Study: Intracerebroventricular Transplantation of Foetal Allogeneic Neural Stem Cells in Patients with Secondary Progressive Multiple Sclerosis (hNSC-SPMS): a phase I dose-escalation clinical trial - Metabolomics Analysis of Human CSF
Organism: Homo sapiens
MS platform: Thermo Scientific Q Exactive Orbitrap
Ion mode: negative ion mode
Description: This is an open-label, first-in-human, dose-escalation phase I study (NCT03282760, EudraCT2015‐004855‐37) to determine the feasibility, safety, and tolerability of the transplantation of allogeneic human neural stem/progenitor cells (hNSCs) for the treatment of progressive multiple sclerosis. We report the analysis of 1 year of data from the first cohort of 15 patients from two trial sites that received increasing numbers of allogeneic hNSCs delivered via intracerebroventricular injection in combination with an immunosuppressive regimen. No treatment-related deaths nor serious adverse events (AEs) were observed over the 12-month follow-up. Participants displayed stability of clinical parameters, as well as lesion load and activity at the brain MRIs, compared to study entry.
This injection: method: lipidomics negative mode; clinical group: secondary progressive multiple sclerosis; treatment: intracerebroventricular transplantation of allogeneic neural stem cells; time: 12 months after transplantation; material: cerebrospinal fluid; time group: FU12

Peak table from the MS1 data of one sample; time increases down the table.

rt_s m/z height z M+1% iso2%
107 177.0781 2.3e4 - - -
107 152.9671 1.4e4 - - -
107 367.0557 1.1e4 - - -
107 263.1403 1.0e4 - - -
107 398.9443 9.0e3 - - -
107 159.1017 8.5e3 - - -
108 632.1729 1.4e4 - - -
108 191.1072 1.3e4 - - -
108 192.1023 1.3e4 - - -
108 142.0863 1.1e4 - - -
108 211.1701 9.6e3 - - -
108 172.1416 7.7e3 - - -
108 241.1809 3.5e4 - - -
108 240.1607 1.4e4 - - -
108 227.1076 1.2e4 - - -
108 315.1924 1.2e4 - - -
108 237.1358 1.1e4 - - -
108 139.0502 1.0e4 - - -
108 162.0187 9.9e3 - - -
108 297.1822 8.5e3 - - -
108 217.0981 7.8e3 - - -
108 310.1778 1.3e4 - - -
108 719.3442 1.3e4 - - -
108 289.1671 1.0e4 - - -
109 234.0957 1.5e4 - - -
109 238.1198 8.8e3 - - -
109 189.0775 7.8e3 - - -
110 377.0041 8.5e4 1 26 18
110 304.9648 1.8e4 - - -
110 243.1602 1.0e4 - - -
110 179.1181 9.2e3 - - -
110 347.1515 2.6e4 - - -
110 378.1573 1.5e4 - - -
110 274.1566 1.2e4 - - -
110 596.1218 1.1e4 - - -
110 405.2860 1.1e4 - - -
110 390.2946 9.9e3 - - -
110 200.0824 9.0e3 - - -
110 156.9800 8.5e3 - - -
110 350.1257 4.7e4 - - -
110 322.1776 1.4e4 - - -
110 243.1351 1.0e4 - - -
110 241.2537 9.4e3 - - -
111 185.0814 1.1e4 - - -
111 143.0815 1.0e4 - - -
112 429.3011 3.1e4 1 32 -
112 333.1383 2.8e4 - - -
112 327.1807 1.4e4 - - -
112 183.1383 1.1e4 - - -
112 299.1499 1.1e4 - - -
112 253.1198 1.0e4 - - -
112 245.1295 9.1e3 - - -
112 433.2362 3.0e4 - - -
112 276.1718 1.1e4 - - -
112 206.1294 1.1e4 - - -
112 219.1249 8.7e3 - - -
112 457.2364 1.8e4 - - -
112 250.1449 1.5e4 - - -
112 187.1333 1.3e4 - - -
112 202.1443 9.3e3 - - -
113 343.1705 1.6e4 - - -
113 264.1718 1.2e4 - - -
113 229.1441 1.1e4 - - -
113 176.9802 9.0e3 - - -
113 320.1980 8.4e3 - - -
113 249.1243 1.3e4 - - -
113 231.1136 1.2e4 - - -
113 189.0776 1.1e4 - - -
113 240.1354 1.0e4 - - -
114 301.0059 1.1e5 - - -
114 303.0029 1.9e4 - - -
114 284.9917 1.3e4 - - -
114 242.0385 1.3e4 - - -
114 349.0557 2.9e4 - - -
114 302.0054 2.6e4 - - -
114 239.1402 2.5e4 - - -
114 302.0229 2.3e4 - - -
114 253.1557 1.9e4 - - -
114 499.0723 1.8e4 - - -
114 281.1874 1.6e4 - - -
114 360.0846 1.6e4 - - -
114 305.2161 1.5e4 - - -
114 427.0328 1.2e4 - - -
114 231.1248 1.1e4 - - -
114 212.1403 1.1e4 - - -
114 220.9955 9.8e3 - - -
114 283.1921 9.7e3 - - -
114 201.1127 7.9e3 - - -
115 277.1844 6.4e4 - - -
115 374.1002 1.7e4 - - -
115 223.1199 1.6e4 - - -
115 375.0609 1.3e4 - - -
115 344.0390 1.1e4 - - -
115 184.1337 9.6e3 - - -
115 282.1465 8.3e3 - - -
115 146.0237 8.3e3 - - -
115 208.0974 1.2e4 - - -
115 214.0982 1.2e4 - - -
115 202.1079 1.1e4 - - -
115 596.1018 1.1e4 - - -
